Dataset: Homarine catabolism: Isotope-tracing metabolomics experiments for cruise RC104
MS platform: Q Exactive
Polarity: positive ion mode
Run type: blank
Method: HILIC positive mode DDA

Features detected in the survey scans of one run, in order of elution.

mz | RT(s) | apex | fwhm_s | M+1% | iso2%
83.2571 | 433 | 5.3e3 | 26 | - | -
168.9459 | 435 | 1.1e4 | 92 | - | -
95.0494 | 435 | 8.8e3 | 13 | - | -
60.0580 | 435 | 7.3e3 | 23 | - | -
147.0803 | 435 | 5.9e3 | 104 | - | -
90.0554 | 435 | 5.6e3 | 39 | - | -
271.9964 | 436 | 7.9e3 | 69 | - | -
124.0757 | 436 | 6.6e3 | 11 | - | -
202.9213 | 438 | 1.1e4 | 98 | - | -
226.9363 | 438 | 1.0e4 | 99 | - | -
149.0133 | 438 | 8.6e3 | 104 | - | -
193.0946 | 438 | 6.5e3 | 25 | - | -
85.0514 | 439 | 2.1e4 | 20 | - | -
128.1433 | 439 | 1.5e4 | 25 | - | -
150.1124 | 439 | 1.4e4 | 17 | - | -
213.0942 | 439 | 1.0e4 | 17 | - | -
234.9175 | 439 | 7.9e3 | 91 | - | -
227.1539 | 439 | 5.6e3 | 56 | - | -
338.1600 | 440 | 1.8e4 | 17 | - | -
286.1474 | 440 | 1.1e4 | 22 | - | -
188.0268 | 440 | 7.9e3 | 57 | - | -
128.0815 | 440 | 7.2e3 | 148 | - | -
184.0637 | 442 | 2.0e4 | 19 | - | -
231.9289 | 442 | 9.0e3 | 105 | - | -
126.1026 | 442 | 8.9e3 | 22 | - | -
153.1384 | 442 | 5.6e3 | 16 | - | -
133.1052 | 442 | 5.2e3 | 20 | - | -
128.0818 | 443 | 5.4e3 | 14 | - | -
182.1651 | 443 | 5.2e3 | 10 | - | -
212.0326 | 445 | 1.2e4 | 82 | - | -
95.0494 | 445 | 1.0e4 | 9 | - | -
224.0704 | 445 | 6.0e3 | 23 | - | -
148.0391 | 446 | 8.1e3 | 167 | - | -
122.0713 | 446 | 5.5e3 | 32 | - | -
195.1226 | 448 | 1.2e4 | 24 | - | -
340.0283 | 448 | 8.6e3 | 105 | - | -
112.0507 | 449 | 1.8e4 | 52 | - | -
126.0662 | 449 | 5.2e3 | 49 | - | -
202.9177 | 451 | 1.4e4 | 93 | - | -
203.9554 | 453 | 1.5e4 | 87 | - | -
